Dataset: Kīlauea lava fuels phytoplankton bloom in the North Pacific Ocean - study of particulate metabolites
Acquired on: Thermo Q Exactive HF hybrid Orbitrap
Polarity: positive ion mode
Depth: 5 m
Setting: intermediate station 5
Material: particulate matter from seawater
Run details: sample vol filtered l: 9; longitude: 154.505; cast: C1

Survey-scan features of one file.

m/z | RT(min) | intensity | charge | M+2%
123.041 | 0.52 | 2.0e7 | - | -
128.019 | 0.52 | 1.1e7 | - | -
111.021 | 0.52 | 3.7e6 | - | -
94.046 | 0.52 | 2.7e6 | - | -
141.051 | 0.52 | 2.4e6 | - | -
143.004 | 0.52 | 1.7e6 | - | -
164.067 | 0.52 | 1.4e6 | - | -
154.990 | 0.52 | 1.1e7 | - | -
158.961 | 0.52 | 8.0e6 | 1 | -
131.974 | 0.52 | 3.8e6 | - | -
130.967 | 0.52 | 3.7e6 | - | -
171.993 | 0.52 | 3.3e6 | 1 | -
128.951 | 0.52 | 2.6e6 | - | -
199.988 | 0.52 | 2.4e6 | - | -
148.977 | 0.52 | 2.2e6 | - | -
186.956 | 0.52 | 1.7e6 | - | -
114.972 | 0.52 | 9.3e5 | - | -
176.972 | 0.53 | 1.2e6 | - | -
169.977 | 0.53 | 1.1e6 | - | -
118.086 | 0.53 | 2.6e6 | 1 | -
194.118 | 0.53 | 1.1e6 | 1 | -
145.035 | 0.54 | 1.5e6 | 1 | -
118.065 | 0.55 | 2.1e6 | 1 | -
212.074 | 0.56 | 1.6e6 | 1 | -
95.050 | 0.56 | 1.6e6 | 1 | -
124.087 | 0.56 | 1.4e6 | - | -
143.040 | 0.57 | 2.3e6 | - | -
120.024 | 0.57 | 1.9e6 | - | -
158.003 | 0.57 | 1.8e6 | - | -
94.006 | 0.57 | 1.4e6 | - | -
93.022 | 0.57 | 1.1e6 | - | -
130.008 | 0.57 | 1.0e6 | - | -
100.076 | 0.57 | 9.6e5 | - | -
159.017 | 0.58 | 2.3e6 | - | -
182.033 | 0.58 | 2.3e6 | - | -
146.980 | 0.58 | 9.7e5 | - | -
184.030 | 0.58 | 9.3e5 | - | -
187.988 | 0.58 | 1.8e6 | - | -
143.004 | 0.58 | 1.4e6 | - | -
117.991 | 0.58 | 1.1e6 | - | -
323.091 | 0.58 | 9.7e5 | - | -
168.025 | 0.58 | 9.2e5 | - | -
151.035 | 0.59 | 3.2e8 | 1 | 15
128.019 | 0.59 | 1.0e8 | 1 | 15
110.009 | 0.59 | 4.6e7 | 1 | 14
152.036 | 0.59 | 3.9e7 | 1 | 6
167.013 | 0.59 | 3.2e7 | 1 | -
125.986 | 0.59 | 2.8e7 | 1 | -
265.016 | 0.59 | 2.2e7 | 1 | 26
242.000 | 0.59 | 1.5e7 | 1 | 24
129.020 | 0.59 | 1.3e7 | 1 | -
211.004 | 0.59 | 1.1e7 | 2 | -
192.062 | 0.59 | 1.1e7 | 1 | 14
143.997 | 0.59 | 9.9e6 | - | -
169.046 | 0.59 | 8.5e6 | 1 | 12
180.073 | 0.59 | 6.4e6 | - | -
146.030 | 0.59 | 6.3e6 | 1 | 14
199.496 | 0.59 | 6.2e6 | 2 | -
259.464 | 0.59 | 5.5e6 | - | -
111.010 | 0.59 | 5.5e6 | - | -
212.002 | 0.59 | 4.0e6 | - | -
218.993 | 0.59 | 3.8e6 | 2 | -
259.965 | 0.59 | 3.5e6 | - | -
260.463 | 0.59 | 2.9e6 | 2 | -
168.565 | 0.59 | 2.4e6 | - | -
262.050 | 0.59 | 2.4e6 | - | -
267.453 | 0.59 | 2.3e6 | 2 | -
198.479 | 0.59 | 2.3e6 | - | -
200.494 | 0.59 | 2.1e6 | 2 | -
190.490 | 0.59 | 1.9e6 | - | -
278.961 | 0.59 | 1.9e6 | - | -
207.485 | 0.59 | 1.6e6 | - | -
165.051 | 0.59 | 1.6e6 | - | -
351.454 | 0.59 | 1.5e6 | - | -
273.462 | 0.59 | 1.3e6 | 2 | -
102.971 | 0.59 | 1.2e6 | - | -
279.977 | 0.59 | 1.2e6 | - | -
193.063 | 0.59 | 1.2e6 | - | -
247.956 | 0.59 | 1.2e6 | - | -
316.277 | 0.59 | 1.2e6 | - | -
181.072 | 0.59 | 1.1e6 | - | -
268.452 | 0.59 | 1.0e6 | - | -
208.039 | 0.59 | 9.8e5 | - | -
188.062 | 0.59 | 9.3e5 | - | -
311.617 | 0.59 | 9.2e5 | - | -
191.489 | 0.59 | 8.9e5 | - | -
164.067 | 0.59 | 5.6e7 | 1 | 15
103.051 | 0.59 | 6.2e6 | - | -
270.972 | 0.59 | 5.8e6 | 1 | 31
91.543 | 0.59 | 2.6e6 | - | -
338.929 | 0.59 | 1.6e6 | 2 | -
351.955 | 0.59 | 1.4e6 | 2 | -
176.026 | 0.59 | 1.3e6 | - | -
156.014 | 0.59 | 1.2e6 | - | -
105.004 | 0.59 | 1.2e6 | - | -
359.443 | 0.59 | 1.1e6 | - | -
281.451 | 0.59 | 1.0e6 | - | -
114.498 | 0.59 | 1.0e6 | - | -
339.928 | 0.59 | 9.7e5 | - | -
91.028 | 0.59 | 9.1e5 | - | -
100.025 | 0.60 | 4.9e7 | 1 | 20
90.526 | 0.60 | 1.5e7 | - | -
101.026 | 0.60 | 6.9e6 | - | -
130.998 | 0.60 | 5.4e6 | - | -
288.983 | 0.60 | 4.4e6 | 1 | 28
95.546 | 0.60 | 2.6e6 | - | -
211.479 | 0.60 | 1.4e6 | - | -
356.922 | 0.60 | 1.3e6 | - | -
327.278 | 0.60 | 1.1e6 | 3 | -
294.964 | 0.60 | 9.4e5 | - | -
123.041 | 0.60 | 4.3e8 | 1 | 15
94.046 | 0.60 | 1.4e8 | 1 | -
141.051 | 0.60 | 5.9e7 | 1 | 15
124.041 | 0.60 | 5.7e7 | 1 | 4
102.034 | 0.60 | 5.1e7 | - | -
95.044 | 0.60 | 3.0e7 | - | -
97.992 | 0.60 | 2.5e7 | - | -
94.546 | 0.60 | 2.2e7 | - | -
165.068 | 0.60 | 7.3e6 | - | -
142.052 | 0.60 | 7.2e6 | 1 | -
237.983 | 0.60 | 5.6e6 | - | -
102.536 | 0.60 | 4.5e6 | - | -
197.006 | 0.60 | 2.3e6 | 2 | -
293.434 | 0.60 | 2.3e6 | 2 | -
116.002 | 0.60 | 2.1e6 | - | -
302.452 | 0.60 | 2.1e6 | - | -
156.011 | 0.60 | 1.9e6 | - | -
99.532 | 0.60 | 1.7e6 | - | -
436.915 | 0.60 | 1.6e6 | - | -
223.986 | 0.60 | 1.6e6 | - | -
377.435 | 0.60 | 1.5e6 | - | -
313.929 | 0.60 | 1.5e6 | - | -
431.936 | 0.60 | 1.5e6 | - | -
185.498 | 0.60 | 1.5e6 | - | -
367.400 | 0.60 | 1.5e6 | 2 | -
364.911 | 0.60 | 1.5e6 | - | -
372.583 | 0.60 | 1.4e6 | - | -
307.431 | 0.60 | 1.3e6 | - | -
359.411 | 0.60 | 1.3e6 | - | -
294.433 | 0.60 | 1.3e6 | - | -
155.514 | 0.60 | 1.2e6 | - | -
233.966 | 0.60 | 1.2e6 | - | -
492.863 | 0.60 | 1.2e6 | - | -
242.977 | 0.60 | 1.2e6 | - | -
176.524 | 0.60 | 1.2e6 | - | -
109.561 | 0.60 | 1.2e6 | - | -
337.930 | 0.60 | 1.1e6 | - | -
299.443 | 0.60 | 1.1e6 | - | -
286.444 | 0.60 | 1.1e6 | - | -
232.449 | 0.60 | 1.1e6 | - | -
452.875 | 0.60 | 1.1e6 | 2 | -
502.871 | 0.60 | 1.1e6 | 2 | -
484.374 | 0.60 | 1.0e6 | 2 | -
314.977 | 0.60 | 1.0e6 | - | -
176.027 | 0.60 | 1.0e6 | - | -
112.987 | 0.60 | 1.0e6 | - | -
377.909 | 0.60 | 9.9e5 | 3 | -
181.979 | 0.60 | 9.5e5 | - | -
458.200 | 0.60 | 9.4e5 | - | -
183.017 | 0.60 | 9.3e5 | - | -
365.909 | 0.60 | 9.3e5 | - | -
413.240 | 0.60 | 9.1e5 | - | -
180.575 | 0.60 | 9.1e5 | - | -
154.013 | 0.61 | 9.9e7 | 2 | -
174.527 | 0.61 | 5.7e7 | 2 | -
202.997 | 0.61 | 5.4e7 | 1 | 12
162.002 | 0.61 | 4.9e7 | 1 | 2
163.019 | 0.61 | 4.9e7 | 2 | -
155.012 | 0.61 | 3.0e7 | - | -
142.506 | 0.61 | 2.4e7 | - | -
150.494 | 0.61 | 2.3e7 | 2 | -
182.516 | 0.61 | 1.7e7 | - | -
175.526 | 0.61 | 1.6e7 | - | -
164.018 | 0.61 | 1.5e7 | - | -
236.985 | 0.61 | 1.3e7 | 2 | -
94.547 | 0.61 | 1.2e7 | - | -
139.018 | 0.61 | 1.1e7 | - | -
244.974 | 0.61 | 9.9e6 | 2 | -
138.986 | 0.61 | 8.4e6 | - | -
118.035 | 0.61 | 8.0e6 | 1 | 21
152.510 | 0.61 | 6.5e6 | 2 | -
163.001 | 0.61 | 6.4e6 | - | -
133.500 | 0.61 | 6.3e6 | - | -
304.942 | 0.61 | 5.8e6 | 2 | -
169.991 | 0.61 | 5.6e6 | - | -
203.998 | 0.61 | 5.3e6 | - | -
225.477 | 0.61 | 5.2e6 | 2 | -
162.503 | 0.61 | 4.6e6 | 2 | -
296.953 | 0.61 | 4.0e6 | 2 | -
222.987 | 0.61 | 3.7e6 | 2 | -
242.484 | 0.61 | 3.6e6 | 2 | -
224.460 | 0.61 | 3.6e6 | 2 | -
312.931 | 0.61 | 3.4e6 | 2 | -
317.467 | 0.61 | 3.4e6 | 2 | -
286.950 | 0.61 | 3.1e6 | - | -
297.952 | 0.61 | 3.1e6 | 2 | -
245.972 | 0.61 | 2.9e6 | - | -
305.958 | 0.61 | 2.8e6 | 2 | -
101.053 | 0.61 | 2.7e6 | - | -
234.495 | 0.61 | 2.6e6 | 2 | -
183.514 | 0.61 | 2.6e6 | - | -
257.498 | 0.61 | 2.5e6 | 2 | -
195.040 | 0.61 | 2.5e6 | 2 | -
332.604 | 0.61 | 2.4e6 | 3 | -
250.473 | 0.61 | 2.4e6 | - | -
177.016 | 0.61 | 2.4e6 | - | -
290.944 | 0.61 | 2.2e6 | 2 | -
226.475 | 0.61 | 2.1e6 | - | -
331.938 | 0.61 | 2.0e6 | 3 | -
129.981 | 0.61 | 2.0e6 | - | -
318.465 | 0.61 | 2.0e6 | 2 | -
306.957 | 0.61 | 1.9e6 | 2 | -
285.445 | 0.61 | 1.8e6 | 2 | -
386.422 | 0.61 | 1.7e6 | - | -
216.471 | 0.61 | 1.7e6 | - | -
111.533 | 0.61 | 1.7e6 | - | -
134.001 | 0.61 | 1.6e6 | - | -
131.498 | 0.61 | 1.6e6 | - | -
291.961 | 0.61 | 1.5e6 | 2 | -
292.959 | 0.61 | 1.4e6 | - | -
360.410 | 0.61 | 1.4e6 | - | -
377.935 | 0.61 | 1.4e6 | - | -
417.888 | 0.61 | 1.4e6 | - | -
447.913 | 0.61 | 1.3e6 | - | -
134.499 | 0.61 | 1.3e6 | - | -
190.504 | 0.61 | 1.3e6 | - | -
330.923 | 0.61 | 1.3e6 | - | -
408.920 | 0.61 | 1.2e6 | - | -
165.016 | 0.61 | 1.2e6 | - | -
238.982 | 0.61 | 1.2e6 | - | -
295.462 | 0.61 | 1.2e6 | - | -
438.403 | 0.61 | 1.2e6 | 2 | -
139.985 | 0.61 | 1.2e6 | - | -
221.971 | 0.61 | 1.2e6 | - | -
437.404 | 0.61 | 1.1e6 | 2 | -
366.925 | 0.61 | 1.1e6 | - | -
324.932 | 0.61 | 1.1e6 | 3 | -
225.459 | 0.61 | 1.1e6 | - | -
303.469 | 0.61 | 1.1e6 | 2 | -
372.899 | 0.61 | 1.1e6 | - | -
359.911 | 0.61 | 1.1e6 | - | -
258.497 | 0.61 | 1.1e6 | - | -
243.483 | 0.61 | 1.1e6 | - | -
311.999 | 0.61 | 9.8e5 | - | -
222.603 | 0.61 | 9.7e5 | - | -
173.990 | 0.61 | 9.5e5 | - | -
149.478 | 0.61 | 9.5e5 | - | -
500.351 | 0.61 | 9.3e5 | - | -
217.470 | 0.61 | 9.3e5 | - | -
164.492 | 0.61 | 9.0e5 | - | -
321.936 | 0.61 | 8.9e5 | - | -
151.511 | 0.61 | 2.5e7 | 2 | -
171.008 | 0.61 | 1.8e7 | - | -
140.003 | 0.61 | 6.7e6 | - | -
147.992 | 0.61 | 6.3e6 | - | -
143.504 | 0.61 | 5.9e6 | - | -
141.489 | 0.61 | 5.6e6 | - | -
111.039 | 0.61 | 4.1e6 | - | -
325.455 | 0.61 | 3.8e6 | 2 | -
158.483 | 0.61 | 3.6e6 | - | -
305.940 | 0.61 | 3.1e6 | 2 | -
122.547 | 0.61 | 2.9e6 | - | -
136.484 | 0.61 | 2.6e6 | - | -
127.478 | 0.61 | 2.5e6 | - | -
326.454 | 0.61 | 2.4e6 | 2 | -
155.512 | 0.61 | 2.4e6 | - | -
385.424 | 0.61 | 2.3e6 | 2 | -
311.458 | 0.61 | 2.1e6 | 2 | -
160.498 | 0.61 | 1.9e6 | - | -
162.504 | 0.61 | 1.8e6 | - | -
294.464 | 0.61 | 1.7e6 | - | -
140.503 | 0.61 | 1.7e6 | - | -
373.916 | 0.61 | 1.7e6 | 2 | -
252.962 | 0.61 | 1.7e6 | - | -
146.975 | 0.61 | 1.7e6 | - | -
245.024 | 0.61 | 1.7e6 | - | -
171.508 | 0.61 | 1.5e6 | - | -
378.434 | 0.61 | 1.5e6 | 2 | -
393.413 | 0.61 | 1.5e6 | 2 | -
265.487 | 0.61 | 1.5e6 | - | -
446.391 | 0.61 | 1.4e6 | 2 | -
184.531 | 0.61 | 1.4e6 | - | -
164.518 | 0.61 | 1.3e6 | - | -
337.264 | 0.61 | 1.3e6 | 3 | -
198.005 | 0.61 | 1.3e6 | - | -
104.031 | 0.61 | 1.2e6 | - | -
424.897 | 0.61 | 1.2e6 | - | -
183.016 | 0.61 | 1.2e6 | - | -
374.914 | 0.61 | 1.2e6 | 2 | -
503.870 | 0.61 | 1.2e6 | 2 | -
221.957 | 0.61 | 1.2e6 | - | -
235.494 | 0.61 | 1.2e6 | - | -
173.497 | 0.61 | 1.2e6 | - | -
241.454 | 0.61 | 1.1e6 | - | -
301.423 | 0.61 | 1.1e6 | - | -
312.456 | 0.61 | 1.1e6 | - | -
350.913 | 0.61 | 1.0e6 | - | -
114.559 | 0.61 | 1.0e6 | - | -
291.943 | 0.61 | 1.0e6 | - | -
185.005 | 0.61 | 1.0e6 | - | -
177.948 | 0.61 | 9.8e5 | - | -
320.919 | 0.61 | 9.5e5 | - | -
270.954 | 0.61 | 9.4e5 | - | -
148.991 | 0.61 | 9.1e5 | - | -
102.527 | 0.61 | 9.1e5 | - | -
424.879 | 0.61 | 9.0e5 | - | -
210.463 | 0.61 | 8.9e5 | - | -
159.500 | 0.62 | 1.5e7 | 2 | -
233.465 | 0.62 | 5.2e6 | - | -
179.981 | 0.62 | 4.7e6 | - | -
197.992 | 0.62 | 3.3e6 | - | -
230.976 | 0.62 | 3.1e6 | 2 | -
313.947 | 0.62 | 2.8e6 | 2 | -
172.006 | 0.62 | 2.3e6 | - | -
149.008 | 0.62 | 2.2e6 | - | -
234.482 | 0.62 | 1.8e6 | 2 | -
333.444 | 0.62 | 1.7e6 | - | -
167.488 | 0.62 | 1.7e6 | - | -
178.996 | 0.62 | 1.6e6 | - | -
234.464 | 0.62 | 1.6e6 | - | -
445.392 | 0.62 | 1.6e6 | 2 | -
238.484 | 0.62 | 1.6e6 | - | -
165.508 | 0.62 | 1.5e6 | - | -
161.515 | 0.62 | 1.4e6 | - | -
365.927 | 0.62 | 1.4e6 | - | -
155.980 | 0.62 | 1.3e6 | - | -
131.996 | 0.62 | 1.3e6 | - | -
492.362 | 0.62 | 1.3e6 | - | -
314.946 | 0.62 | 1.3e6 | - | -
238.965 | 0.62 | 1.3e6 | - | -
491.864 | 0.62 | 1.1e6 | - | -
139.487 | 0.62 | 1.1e6 | - | -
284.429 | 0.62 | 1.1e6 | - | -
219.468 | 0.62 | 1.1e6 | - | -
213.969 | 0.62 | 1.1e6 | - | -
191.521 | 0.62 | 1.0e6 | - | -
292.417 | 0.62 | 1.0e6 | - | -
368.399 | 0.62 | 9.8e5 | - | -
394.411 | 0.62 | 9.2e5 | - | -
242.471 | 0.62 | 9.1e5 | - | -
218.975 | 0.62 | 9.9e6 | - | -
172.024 | 0.62 | 7.3e6 | 2 | -
183.532 | 0.62 | 5.1e6 | - | -
160.516 | 0.62 | 4.6e6 | - | -
195.959 | 0.62 | 2.9e6 | - | -
173.023 | 0.62 | 2.1e6 | - | -
245.990 | 0.62 | 2.0e6 | 2 | -
180.013 | 0.62 | 2.0e6 | - | -
246.022 | 0.62 | 1.9e6 | - | -
168.505 | 0.62 | 1.8e6 | - | -
322.934 | 0.62 | 1.8e6 | - | -
156.997 | 0.62 | 1.2e6 | - | -
338.912 | 0.62 | 1.1e6 | - | -
246.989 | 0.62 | 9.1e5 | - | -
244.024 | 0.63 | 1.7e7 | - | -
221.008 | 0.63 | 1.4e7 | 1 | 11
368.940 | 0.63 | 7.9e6 | 1 | 29
260.001 | 0.63 | 3.5e6 | - | -
384.917 | 0.63 | 3.3e6 | - | -
340.945 | 0.63 | 1.9e6 | - | -
487.843 | 0.63 | 1.7e6 | - | -
488.877 | 0.63 | 1.4e6 | - | -
253.979 | 0.63 | 9.7e5 | - | -
164.921 | 0.63 | 2.3e7 | - | -
229.958 | 0.63 | 2.0e7 | 1 | 13
142.939 | 0.63 | 1.6e7 | - | -
330.863 | 0.63 | 9.5e6 | - | -
245.936 | 0.63 | 8.8e6 | - | -
390.922 | 0.63 | 6.4e6 | - | -
367.906 | 0.63 | 5.0e6 | - | -
365.873 | 0.63 | 2.7e6 | - | -
510.859 | 0.63 | 2.7e6 | 1 | -
406.899 | 0.63 | 2.6e6 | - | -
222.920 | 0.63 | 2.4e6 | - | -
236.072 | 0.63 | 1.8e6 | - | -
224.979 | 0.63 | 1.6e6 | - | -
206.942 | 0.63 | 1.5e6 | - | -
270.985 | 0.63 | 1.4e6 | - | -
204.909 | 0.63 | 1.2e6 | - | -
299.931 | 0.63 | 1.2e6 | - | -
166.916 | 0.63 | 9.0e5 | - | -
316.978 | 0.64 | 9.9e6 | 1 | 26
251.940 | 0.64 | 5.7e6 | - | -
228.924 | 0.64 | 4.7e6 | - | -
332.955 | 0.64 | 3.3e6 | - | -
293.962 | 0.64 | 2.9e6 | - | -
211.004 | 0.64 | 2.5e6 | - | -
309.939 | 0.64 | 1.7e6 | - | -
267.918 | 0.64 | 1.0e6 | - | -
141.006 | 0.64 | 1.9e7 | - | -
159.017 | 0.64 | 1.5e7 | - | -
182.033 | 0.64 | 1.5e7 | - | -
143.004 | 0.64 | 8.7e6 | - | -
161.014 | 0.64 | 7.3e6 | 1 | -
184.030 | 0.64 | 6.9e6 | - | -
128.019 | 0.69 | 1.2e7 | - | -
292.785 | 0.69 | 7.4e6 | 1 | 74
141.006 | 0.69 | 7.0e6 | 1 | 42
182.033 | 0.69 | 6.9e6 | 1 | 44
159.017 | 0.69 | 6.8e6 | 1 | 45
